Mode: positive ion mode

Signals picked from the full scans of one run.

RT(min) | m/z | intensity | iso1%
25.45 | 182.985 | 1.4e6 | 10
25.55 | 380.279 | 2.8e6 | 26
25.55 | 579.293 | 1.9e6 | -
25.60 | 280.162 | 9.7e6 | 4
25.66 | 301.141 | 4.0e6 | 15
25.66 | 139.581 | 2.6e6 | -
25.66 | 574.337 | 1.7e6 | -
25.66 | 205.086 | 1.3e6 | 24
25.71 | 424.082 | 2.6e6 | 21
25.76 | 184.985 | 1.4e6 | -
25.87 | 227.983 | 3.8e6 | -
25.92 | 389.112 | 5.1e6 | 30
25.92 | 282.910 | 1.7e6 | -
26.02 | 419.316 | 4.0e6 | -
26.08 | 145.297 | 1.4e6 | -
26.18 | 447.347 | 2.9e6 | -
26.18 | 182.985 | 1.6e6 | -
26.23 | 678.479 | 1.4e6 | 33
26.29 | 634.453 | 2.0e6 | 30
26.34 | 590.427 | 1.9e6 | 26
26.39 | 419.316 | 4.7e6 | -
26.39 | 186.956 | 1.7e6 | -
26.39 | 285.206 | 1.5e6 | -
26.39 | 145.295 | 1.3e6 | -
26.44 | 546.400 | 2.0e6 | 34
26.50 | 319.284 | 2.0e6 | 19
26.50 | 502.374 | 1.7e6 | 26
26.55 | 184.986 | 1.9e6 | -
26.60 | 266.244 | 1.3e6 | 20
26.60 | 145.294 | 1.3e6 | -
26.65 | 526.431 | 2.0e6 | -
26.65 | 241.216 | 1.3e6 | -
26.71 | 339.158 | 1.4e6 | -
26.71 | 145.293 | 1.4e6 | -
26.81 | 482.405 | 3.3e6 | -
26.81 | 226.159 | 2.9e6 | -
26.81 | 184.986 | 1.6e6 | -
26.81 | 145.292 | 1.4e6 | -
26.97 | 241.216 | 2.3e6 | 21
27.02 | 447.347 | 3.2e6 | -
27.02 | 293.175 | 1.5e6 | -
27.13 | 420.319 | 1.5e6 | -
27.18 | 304.248 | 7.4e6 | -
27.23 | 305.251 | 4.4e6 | -
27.23 | 388.306 | 2.5e6 | 17
27.23 | 318.264 | 1.4e6 | -
27.28 | 199.169 | 3.3e6 | -
27.28 | 526.431 | 3.2e6 | 43
27.28 | 556.442 | 1.7e6 | -
27.28 | 288.225 | 1.6e6 | -
27.39 | 570.458 | 2.2e6 | -
27.39 | 512.416 | 2.1e6 | -
27.39 | 420.319 | 1.4e6 | -
27.44 | 468.390 | 2.6e6 | 20
27.44 | 694.405 | 2.4e6 | -
27.49 | 403.233 | 4.4e6 | -
27.49 | 424.363 | 3.9e6 | 21
27.49 | 504.353 | 1.3e6 | -
27.55 | 482.405 | 9.3e6 | -
27.55 | 650.378 | 3.3e6 | -
27.55 | 279.159 | 2.5e6 | 22
27.55 | 702.537 | 1.9e6 | 41
27.55 | 184.986 | 1.5e6 | -
27.60 | 438.379 | 6.7e6 | -
27.60 | 606.352 | 4.7e6 | -
27.60 | 380.337 | 2.2e6 | -
27.60 | 658.510 | 1.7e6 | 41
27.60 | 336.311 | 1.7e6 | -
27.60 | 145.289 | 1.4e6 | -
27.65 | 570.458 | 2.8e6 | 51
27.65 | 255.211 | 2.2e6 | 24
27.65 | 301.216 | 1.8e6 | -
27.65 | 439.189 | 1.3e6 | -
27.70 | 438.379 | 7.3e6 | -
27.70 | 394.353 | 4.9e6 | -
27.70 | 614.484 | 3.0e6 | -
27.75 | 518.300 | 2.6e6 | 16
27.75 | 184.985 | 1.6e6 | -
27.86 | 526.431 | 6.9e6 | 27
27.86 | 465.378 | 1.8e6 | 38
27.91 | 443.334 | 2.9e6 | 37
27.96 | 482.405 | 1.6e7 | 30
27.96 | 447.347 | 3.2e6 | -
27.96 | 496.421 | 2.3e6 | 32
27.96 | 487.361 | 2.2e6 | 37
28.02 | 443.334 | 3.9e6 | 27
28.02 | 399.308 | 1.4e6 | 38
28.07 | 438.379 | 1.7e7 | 24
28.07 | 421.352 | 2.7e6 | 25
28.07 | 452.395 | 2.5e6 | 34
28.07 | 395.356 | 1.8e6 | -
28.12 | 279.159 | 2.4e6 | -
28.12 | 333.300 | 1.5e6 | 24
28.17 | 408.368 | 1.3e6 | -
28.28 | 570.458 | 3.1e6 | -
28.33 | 758.570 | 2.5e6 | -
28.33 | 465.296 | 1.6e6 | -
28.33 | 251.047 | 1.5e6 | -
28.33 | 145.288 | 1.4e6 | -
28.33 | 363.172 | 1.3e6 | -
